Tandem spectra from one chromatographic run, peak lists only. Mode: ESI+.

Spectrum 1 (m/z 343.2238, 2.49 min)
mz,intensity
343.2231,100
341.2094,40
215.1297,14
301.8698,12
171.1197,12
341.2379,12
150.9823,11
283.2575,11
301.1533,11
97.1253,11
173.1281,11
97.0626,10
208.1235,10
211.1338,10

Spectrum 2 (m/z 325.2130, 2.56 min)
mz,intensity
325.2138,100
95.0852,10
323.1917,7
145.1105,7
233.0754,7
133.1007,6
176.9865,6
137.0114,6
149.0664,6
201.0671,6
178.0775,6
180.0991,6
285.1142,5
155.0220,5

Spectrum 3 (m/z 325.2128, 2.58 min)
mz,intensity
325.2157,100
196.9737,30
105.0326,22
156.9809,20
149.0233,19
268.0616,16
240.8595,15
251.0338,14
199.1214,14
206.9725,14
91.0698,14
189.0807,14
193.9772,14
177.1239,14

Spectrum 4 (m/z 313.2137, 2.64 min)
mz,intensity
313.2125,100
255.1258,13
211.0994,13
252.1785,13
205.1464,12
132.9976,12
155.0345,12
286.2196,11
189.0288,11
225.1329,11
167.0443,11
150.0339,11
273.1134,11
105.0845,10

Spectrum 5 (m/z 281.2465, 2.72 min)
mz,intensity
149.0234,100
150.0246,23
121.0309,17
93.0685,14
226.1269,12
109.0994,11
106.0749,11
143.1107,10
253.1728,10
190.0548,9
93.0819,9
213.1343,9
131.0856,8
245.2473,8

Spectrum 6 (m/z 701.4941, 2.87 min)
mz,intensity
327.2278,100
373.2314,97
374.2368,23
328.2296,17
371.1645,9
371.2604,9
184.0714,8
375.2379,6
264.2705,5
329.2386,5
375.2932,5
242.8564,5
351.2527,4
197.1181,4

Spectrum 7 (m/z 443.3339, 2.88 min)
mz,intensity
443.3349,100
328.2279,12
164.1131,9
267.7232,8
238.9721,8
189.0151,7
297.1126,7
279.2243,7
308.1255,7
397.2755,7
308.2930,7
315.1616,7
404.3612,7
111.0494,7

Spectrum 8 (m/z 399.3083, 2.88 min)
mz,intensity
399.3081,100
189.0042,10
217.1316,10
175.0217,10
268.3285,9
165.0719,9
397.2305,9
133.0652,9
275.3286,9
201.1178,9
131.1540,8
173.0785,8
203.0733,8
123.1201,8

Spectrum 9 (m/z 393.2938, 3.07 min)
mz,intensity
149.0230,100
331.1785,17
116.9790,14
189.0135,11
150.0258,11
156.9774,11
174.9886,11
155.0367,10
207.0665,10
123.1155,9
138.9772,9
100.9827,9
123.0471,9
151.1117,9

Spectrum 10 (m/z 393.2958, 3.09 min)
mz,intensity
149.0224,100
171.0259,12
191.0200,12
150.0257,12
116.9711,11
313.1614,11
56.0295,10
173.0109,9
289.1278,8
158.9904,8
143.0024,8
177.0041,7
393.2932,7
141.0198,7

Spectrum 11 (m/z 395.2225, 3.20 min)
mz,intensity
174.9879,100
173.0091,77
158.9948,59
189.0048,53
160.9891,49
199.0229,47
185.0108,45
201.0147,40
187.0048,40
184.9860,37
98.9652,36
170.9933,34
186.9818,31
167.0361,31

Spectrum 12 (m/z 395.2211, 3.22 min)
mz,intensity
174.9894,100
158.9943,87
170.9946,84
313.1666,62
189.0074,59
157.0115,52
187.0257,50
172.9903,46
176.9845,46
184.9867,44
142.9975,36
173.0125,36
185.0083,36
199.0283,36

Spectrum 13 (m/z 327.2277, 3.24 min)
mz,intensity
327.2297,100
325.2088,34
124.0824,22
263.8819,20
243.8868,20
174.9881,17
152.1466,16
220.8723,16
245.8881,14
107.9519,14
130.9555,13
192.8710,12
196.8801,12
152.9912,12

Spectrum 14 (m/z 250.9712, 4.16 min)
mz,intensity
115.9598,100
133.9680,40
170.9581,36
227.9537,24
151.9812,23
97.9910,20
114.9645,15
113.9658,13
117.9597,13
188.8918,13
211.0412,13
132.0568,13
131.0400,12
185.1027,12

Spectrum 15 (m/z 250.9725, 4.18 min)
mz,intensity
115.9602,100
133.9692,25
117.9958,22
114.9663,16
113.9673,16
97.9881,13
152.9417,13
185.9278,12
98.9861,11
136.0869,9
180.8841,9
153.8979,9
142.9562,9
198.2191,9

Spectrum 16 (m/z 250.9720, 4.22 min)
mz,intensity
115.9596,100
133.9701,32
113.9648,17
178.9220,15
170.9591,14
166.9159,13
156.8888,10
243.8705,10
190.9302,10
211.9435,10
116.9615,9
150.0680,9
183.0078,9
204.9329,9

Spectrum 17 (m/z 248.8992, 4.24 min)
mz,intensity
115.9584,100
133.9762,25
189.9258,13
133.9679,13
191.0700,13
199.9073,13
214.9081,13
175.8983,12
226.9615,12
238.8333,12
185.9333,12
205.9440,12
107.0619,11
167.9493,11

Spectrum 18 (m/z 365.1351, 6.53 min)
mz,intensity
365.1357,100
183.1901,17
346.2197,14
327.2262,13
325.1771,12
112.9930,11
268.1097,11
293.2153,11
258.2171,11
133.1003,11
155.0983,11
326.2012,11
163.0744,10
197.0534,10

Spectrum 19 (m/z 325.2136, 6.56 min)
mz,intensity
325.2130,100
323.2097,22
91.0621,18
132.1619,15
210.8853,15
282.2813,14
85.9298,14
323.3182,14
285.2760,13
110.1045,12
149.0298,12
203.1806,12
153.0974,12
276.7548,12

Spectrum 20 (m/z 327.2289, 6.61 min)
mz,intensity
327.2285,100
325.2127,27
149.0215,8
230.8860,6
137.1321,6
127.0815,6
282.7422,6
130.1019,5
174.9861,5
93.0703,5
195.0802,5
138.9959,5
151.1067,5
295.1588,5

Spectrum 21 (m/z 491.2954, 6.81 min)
mz,intensity
491.2976,100
488.3618,17
489.2770,12
351.2870,11
232.0504,10
351.2380,10
101.0505,10
282.2779,10
453.2513,10
216.9672,10
375.3617,10
374.2188,9
385.2523,9
169.0744,9

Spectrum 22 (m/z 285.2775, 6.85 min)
mz,intensity
159.0835,100
201.0566,86
159.1127,74
143.0481,74
163.1153,64
175.1106,62
203.1430,59
121.1006,56
135.0446,55
107.0851,52
243.1649,51
187.1159,50
135.0804,49
197.1364,49

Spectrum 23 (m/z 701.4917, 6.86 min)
mz,intensity
373.2328,100
327.2242,75
374.2335,34
328.2315,15
329.2354,8
371.2517,8
371.1646,6
351.2543,5
327.2843,4
699.5105,4
328.3734,4
372.2546,4
563.5251,3
375.2396,3

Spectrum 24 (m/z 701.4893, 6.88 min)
mz,intensity
373.2310,100
327.2266,90
328.2303,20
374.2364,11
371.2498,7
563.4979,6
351.2500,5
371.1589,5
329.2375,5
375.2347,4
305.2494,4
373.3177,4
144.0728,4
246.1972,4

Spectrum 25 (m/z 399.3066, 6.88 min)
mz,intensity
399.3025,100
142.9988,16
397.3404,15
227.0241,12
258.0639,12
158.0332,11
163.1490,11
185.0485,11
149.1315,11
343.7793,11
116.0732,11
175.0107,10
219.1302,10
354.0977,10

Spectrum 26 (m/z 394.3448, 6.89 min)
mz,intensity
394.3432,100
134.0962,34
303.2228,14
379.3231,13
151.1074,12
349.2371,11
115.9661,11
323.2542,11
325.0824,10
107.0535,10
121.0662,9
259.1251,9
288.2670,9
249.1565,9

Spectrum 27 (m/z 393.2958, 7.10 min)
mz,intensity
149.0224,100
150.0255,16
331.1762,11
184.9831,10
313.1720,9
189.1593,8
174.9904,7
225.0604,7
393.2961,6
57.0609,6
222.0232,5
177.0016,5
185.0483,5
218.8859,5

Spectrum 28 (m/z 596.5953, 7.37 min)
mz,intensity
596.5980,100
312.3249,48
311.2858,38
340.3607,35
480.0135,22
257.9715,20
315.2273,20
162.9231,19
571.3633,19
243.8481,18
301.2307,18
283.2645,17
267.9535,16
533.3237,16

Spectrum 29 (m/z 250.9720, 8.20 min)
mz,intensity
115.9599,100
133.9678,47
113.9611,17
170.9576,12
220.9762,12
179.9280,11
193.8854,10
97.9949,10
174.8925,10
198.8770,10
206.9863,10
164.9975,10
99.9849,9
181.0550,9

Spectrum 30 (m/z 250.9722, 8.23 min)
mz,intensity
115.9593,100
133.9693,18
116.0002,17
116.9615,16
167.9134,16
117.9576,15
152.9497,13
113.9645,13
182.9320,11
174.9608,11
136.0078,11
168.8676,11
200.0757,10
232.9747,10

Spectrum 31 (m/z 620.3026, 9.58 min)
mz,intensity
540.0000,100
558.0094,87
475.9790,66
414.9741,53
477.9848,53
269.9336,48
246.9209,47
291.9445,44
413.9758,43
287.9393,39
219.1629,37
351.9656,36
539.6964,36
455.9887,35

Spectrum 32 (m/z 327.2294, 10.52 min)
mz,intensity
327.2289,100
325.2129,21
121.1018,15
111.1167,13
198.1217,13
97.0962,13
93.0745,12
115.9646,12
213.1379,12
303.1914,12
243.1328,11
271.2007,11
121.0603,11
165.1259,11

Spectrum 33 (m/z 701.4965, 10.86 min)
mz,intensity
373.2324,100
327.2268,100
374.2341,36
328.2325,20
563.5047,15
375.2353,10
371.2548,8
371.1587,8
327.3123,6
351.2406,5
372.2545,5
419.1839,4
173.0208,3
184.0698,3

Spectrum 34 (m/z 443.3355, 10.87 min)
mz,intensity
443.3338,100
328.2300,21
177.1739,19
326.1733,17
187.0008,15
315.1617,15
349.1167,15
174.0027,15
159.0621,14
238.0663,14
407.1038,14
140.0691,14
168.1557,14
390.1939,13

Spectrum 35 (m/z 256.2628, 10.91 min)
mz,intensity
256.2638,100
144.1374,17
213.1139,14
163.1568,12
117.1036,12
199.0314,11
213.1400,11
129.0657,10
219.2041,10
240.2765,10
131.0878,9
140.9833,9
231.1249,9
107.0866,9

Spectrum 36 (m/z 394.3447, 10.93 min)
mz,intensity
394.3461,100
134.0971,15
141.0329,11
379.3024,11
291.2755,11
143.1321,11
392.3248,11
324.2698,10
350.1704,10
371.3293,10
156.1723,9
109.1036,9
253.9013,9
139.0031,9

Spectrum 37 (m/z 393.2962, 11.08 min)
mz,intensity
149.0226,100
150.0271,32
184.9826,19
393.2935,16
158.9944,13
189.0005,10
327.2149,10
203.0149,10
173.0128,10
267.0856,9
201.0422,8
165.1736,8
349.2428,8
119.0821,8

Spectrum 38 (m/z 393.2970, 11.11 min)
mz,intensity
149.0218,100
170.9917,32
158.9930,19
184.9805,17
167.0281,15
150.0260,14
184.8864,13
116.9659,12
332.1776,12
156.9806,11
193.0533,11
313.1670,11
391.1994,10
101.9618,10

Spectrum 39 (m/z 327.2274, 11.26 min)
mz,intensity
327.2296,100
217.8824,28
325.2072,18
165.1106,16
210.8831,14
215.8868,12
140.1089,12
272.1444,12
212.8700,11
243.8357,11
230.8669,11
245.0219,11
118.9649,11
221.8723,11

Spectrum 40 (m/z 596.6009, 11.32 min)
mz,intensity
596.5942,100
312.3275,58
311.2913,36
283.2645,24
340.3506,24
403.8687,22
284.2546,19
313.3316,19
341.3602,18
310.1724,15
163.1336,13
284.2948,13
102.0901,13
314.3241,13

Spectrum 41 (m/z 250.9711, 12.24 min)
mz,intensity
115.9594,100
133.9704,25
116.9649,23
167.9206,20
97.9937,17
174.8969,16
178.9106,16
113.9666,15
100.8729,14
152.9445,13
212.8876,13
123.8931,13
114.9598,13
214.9081,12

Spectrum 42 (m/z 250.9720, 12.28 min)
mz,intensity
115.9583,100
133.9704,26
211.9851,18
97.9934,18
170.9541,14
193.9683,13
129.1332,13
69.0292,13
156.9480,13
208.8820,13
136.9784,13
143.0225,13
193.9932,13
148.9568,12

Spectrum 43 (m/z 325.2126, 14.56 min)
mz,intensity
325.2135,100
323.2008,16
106.0645,12
267.1341,12
175.1606,11
277.1778,11
93.0683,10
181.2073,10
267.2315,9
267.9274,9
205.0205,9
280.0877,9
107.0843,9
178.0928,9

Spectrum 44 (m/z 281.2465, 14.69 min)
mz,intensity
149.0235,100
111.0800,13
121.0982,13
135.1199,11
150.0291,11
177.1646,11
219.1395,10
107.0846,9
151.1460,9
255.1826,9
131.0014,7
164.0620,7
139.1133,7
95.0832,7

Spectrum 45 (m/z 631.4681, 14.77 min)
mz,intensity
327.2278,100
328.2312,23
330.2347,10
351.2480,7
346.8270,7
329.2280,6
345.2310,6
120.0994,6
479.9966,5
373.2447,5
251.9224,5
306.8215,5
412.9035,5
153.8287,4

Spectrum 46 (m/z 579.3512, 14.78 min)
mz,intensity
579.3508,100
301.1377,18
327.2255,16
271.1389,11
235.0928,9
222.0532,9
271.0997,9
263.1631,8
95.0850,8
346.2683,8
140.0462,8
277.2081,8
184.8962,8
112.0717,7

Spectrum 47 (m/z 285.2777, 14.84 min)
mz,intensity
201.0576,100
135.1133,66
157.1007,56
149.0961,54
163.1440,53
123.0867,49
135.0434,49
139.1073,48
135.0821,45
187.1065,44
147.1172,42
133.1027,41
242.1636,41
145.0647,39

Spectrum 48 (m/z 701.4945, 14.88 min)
mz,intensity
373.2331,100
327.2248,86
374.2436,26
328.2328,16
371.2513,8
371.1644,7
372.1726,6
325.2150,6
373.4010,4
373.3058,4
626.8569,4
372.2222,4
328.3284,4
351.2534,4

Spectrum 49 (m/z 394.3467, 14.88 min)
mz,intensity
394.3459,100
355.2204,12
134.0937,11
349.2328,10
322.2472,8
156.9755,7
269.2285,7
147.1171,7
177.0044,7
159.1095,7
247.1307,7
188.1057,6
95.0850,6
127.0053,6

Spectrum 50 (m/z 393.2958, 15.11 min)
mz,intensity
149.0224,100
174.9903,38
150.0257,27
167.0309,20
191.0160,15
170.9940,13
173.0108,12
145.0886,11
313.1644,11
169.0589,11
156.1695,10
189.0001,10
181.0504,10
115.9675,10

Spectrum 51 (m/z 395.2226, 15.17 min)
mz,intensity
170.9955,100
174.9905,99
173.0118,54
185.0069,53
189.0029,51
158.9966,46
331.1776,45
156.9790,42
199.0017,35
199.0253,34
126.9660,33
177.0059,33
184.9816,33
213.0421,32

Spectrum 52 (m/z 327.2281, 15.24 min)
mz,intensity
327.2297,100
233.8963,13
151.9508,11
159.1371,11
261.8924,11
184.9782,10
126.9605,10
217.8806,10
189.8737,10
158.9892,10
235.9005,9
249.0404,9
176.9806,9
265.0299,9

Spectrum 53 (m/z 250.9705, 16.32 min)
mz,intensity
115.9595,100
133.9670,23
239.8762,19
188.9658,17
97.9907,15
203.9399,14
114.9646,14
167.9155,13
193.9798,13
198.9390,13
116.9626,12
117.9623,12
174.9033,12
194.9001,11

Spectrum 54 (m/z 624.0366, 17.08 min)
mz,intensity
622.0277,100
540.0054,11
558.0082,9
475.9832,7
477.9820,7
352.9430,6
393.9750,5
331.9489,4
274.9258,4
204.9751,4
496.0100,4
413.9751,4
267.9374,4
125.9882,3

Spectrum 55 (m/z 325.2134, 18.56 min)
mz,intensity
325.2122,100
181.0206,18
125.1354,17
183.7750,16
289.2237,15
107.0870,15
137.1325,14
151.1462,14
240.8750,14
187.0228,14
217.8675,14
244.8990,13
289.1527,13
323.1544,13

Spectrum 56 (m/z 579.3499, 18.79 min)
mz,intensity
579.3468,100
301.1379,39
351.2513,19
441.2897,17
315.1413,16
327.2252,14
237.0982,14
399.1580,11
160.9076,11
174.1234,11
309.2009,11
337.2182,11
577.4288,11
133.1029,10

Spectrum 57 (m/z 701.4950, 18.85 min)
mz,intensity
373.2339,100
327.2261,100
374.2350,26
328.2318,21
371.1667,13
351.2513,8
375.2365,7
374.3057,5
325.2132,5
371.2057,5
372.1752,4
184.0682,4
325.1476,4
505.1589,4

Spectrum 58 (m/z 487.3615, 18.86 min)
mz,intensity
487.3645,100
327.2344,41
485.3459,27
181.0660,17
351.2506,17
163.1570,16
372.2763,15
383.2870,15
443.2923,15
193.8719,15
184.0633,14
145.1057,13
172.0262,13
381.1108,13

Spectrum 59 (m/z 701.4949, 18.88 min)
mz,intensity
373.2321,100
327.2272,77
374.2311,37
328.2315,16
351.2461,10
375.2404,9
372.2548,7
117.0714,6
371.2567,6
304.8924,6
371.1590,6
563.4846,6
299.2818,6
373.1676,6

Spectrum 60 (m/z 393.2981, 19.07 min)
mz,intensity
149.0225,100
134.0960,13
150.0266,13
203.0247,11
289.2501,9
189.0071,9
168.0087,9
173.0108,9
350.2036,9
171.9868,8
141.0289,8
151.0320,7
135.1168,7
271.2140,7

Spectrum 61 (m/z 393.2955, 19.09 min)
mz,intensity
149.0224,100
393.2935,34
150.0236,21
158.9973,14
313.1632,14
174.9905,12
177.0069,10
184.0682,9
159.0342,9
173.0081,9
368.6827,9
170.9689,8
170.9956,8
199.0302,8

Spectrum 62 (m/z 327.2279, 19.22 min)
mz,intensity
327.2294,100
230.8777,15
279.9044,12
256.2657,11
96.0797,10
186.1341,10
147.1113,10
228.8906,10
201.0324,9
250.1611,9
243.8721,9
325.2027,9
261.8966,9
165.1165,8

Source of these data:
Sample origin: Homo sapiens
Instrument: maXis
Study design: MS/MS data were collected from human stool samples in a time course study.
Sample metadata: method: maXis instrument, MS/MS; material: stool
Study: Human Stool Study from Human Stool
